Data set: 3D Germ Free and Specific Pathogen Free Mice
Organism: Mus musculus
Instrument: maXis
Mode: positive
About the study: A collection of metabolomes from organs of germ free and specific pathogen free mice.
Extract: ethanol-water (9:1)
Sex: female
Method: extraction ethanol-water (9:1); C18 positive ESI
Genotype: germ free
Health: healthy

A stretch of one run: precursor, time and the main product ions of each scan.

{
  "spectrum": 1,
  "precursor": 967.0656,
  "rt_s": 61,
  "mzs": [522.7208, 580.8245, 632.7006, 661.0362, 676.9021, 747.6404, 756.6300, 881.3026, 905.3643, 919.6977, 922.0092, 922.9257, 923.0258, 923.0884],
  "intensities": [9, 10, 9, 11, 13, 11, 10, 12, 9, 9, 100, 10, 16, 9]
}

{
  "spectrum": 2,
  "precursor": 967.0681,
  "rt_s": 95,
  "mzs": [141.0610, 381.3138, 578.7717, 724.6127, 728.8782, 803.5170, 825.6255, 836.8527, 852.9675, 922.0071, 923.0047, 923.8569, 927.2193, 927.9579],
  "intensities": [9, 10, 11, 13, 10, 10, 11, 8, 8, 100, 23, 10, 11, 13]
}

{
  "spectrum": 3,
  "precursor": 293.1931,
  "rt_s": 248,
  "mzs": [138.1240, 193.0859, 193.2338, 194.0860, 194.1196, 202.1262, 207.1429, 211.1271, 212.0960, 213.0957, 230.1088, 231.1084, 248.1165, 257.1164],
  "intensities": [16, 14, 13, 34, 13, 32, 14, 23, 72, 19, 100, 33, 59, 39]
}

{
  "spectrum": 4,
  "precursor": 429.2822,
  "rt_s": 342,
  "mzs": [113.9831, 137.1389, 146.0937, 216.8908, 223.0464, 244.2743, 245.0049, 291.1215, 302.2280, 328.6513, 377.9444, 387.2252, 398.4535, 429.2845],
  "intensities": [20, 13, 16, 14, 16, 14, 14, 16, 16, 13, 16, 14, 15, 100]
}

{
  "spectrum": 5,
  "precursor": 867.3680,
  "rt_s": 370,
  "mzs": [119.0832, 179.0768, 253.1356, 259.9201, 267.1190, 295.2256, 373.2026, 437.1852, 437.1944, 438.2047, 447.2001, 453.1649, 454.1699, 455.1667],
  "intensities": [5, 5, 5, 5, 5, 7, 5, 11, 12, 7, 6, 100, 32, 25]
}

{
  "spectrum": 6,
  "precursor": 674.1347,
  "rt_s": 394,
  "mzs": [250.9835, 430.1770, 467.8936, 521.1388, 557.1701, 594.1653, 595.1744, 613.1791, 616.1763, 617.1805, 617.3014, 656.1717, 657.1801, 658.1788],
  "intensities": [8, 8, 7, 11, 9, 15, 10, 8, 100, 44, 10, 11, 7, 8]
}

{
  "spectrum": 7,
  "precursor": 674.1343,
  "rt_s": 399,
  "mzs": [347.1866, 413.7830, 521.1353, 557.1587, 594.1638, 614.1754, 615.1740, 616.1762, 617.1774, 618.1801, 635.1897, 654.1854, 656.1612, 657.1643],
  "intensities": [6, 5, 6, 6, 6, 14, 6, 100, 28, 19, 5, 7, 18, 11]
}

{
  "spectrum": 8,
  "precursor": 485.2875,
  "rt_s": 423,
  "mzs": [98.9847, 155.0153, 173.0194, 184.0724, 247.0782, 269.2223, 275.2636, 303.8889, 313.2737, 313.3416, 314.2770, 315.2881, 331.2146, 349.1672],
  "intensities": [21, 10, 15, 30, 11, 11, 13, 10, 100, 11, 29, 13, 16, 14]
}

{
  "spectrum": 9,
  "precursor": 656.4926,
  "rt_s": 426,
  "mzs": [115.0807, 146.9862, 311.1952, 399.2590, 477.2534, 557.1537, 557.1980, 606.3116, 611.1326, 615.1639, 616.1757, 617.1767, 618.1722, 636.4263],
  "intensities": [10, 10, 10, 9, 9, 13, 10, 9, 9, 14, 100, 41, 13, 10]
}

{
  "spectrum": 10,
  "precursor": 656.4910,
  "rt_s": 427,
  "mzs": [99.0862, 115.0743, 142.9464, 215.1644, 246.8688, 319.2239, 371.1667, 403.1031, 413.2696, 558.1761, 602.9780, 616.1805, 617.1760, 618.1691],
  "intensities": [12, 9, 9, 9, 10, 9, 10, 11, 9, 10, 9, 100, 48, 14]
}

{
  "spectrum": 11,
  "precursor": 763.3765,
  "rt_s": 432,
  "mzs": [173.0973, 203.0521, 252.0964, 255.0846, 365.1331, 393.2957, 421.2317, 421.3299, 422.2360, 422.3020, 423.2303, 470.2701, 487.2364, 506.8055],
  "intensities": [10, 9, 8, 10, 19, 9, 100, 8, 25, 9, 19, 8, 10, 9]
}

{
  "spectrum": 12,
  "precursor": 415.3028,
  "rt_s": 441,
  "mzs": [91.0545, 97.0647, 123.1168, 133.0998, 179.1566, 192.1278, 202.0703, 211.1761, 264.1192, 325.1789, 341.2119, 356.3200, 397.2872, 415.2975],
  "intensities": [13, 14, 11, 13, 13, 11, 11, 11, 11, 13, 11, 12, 14, 100]
}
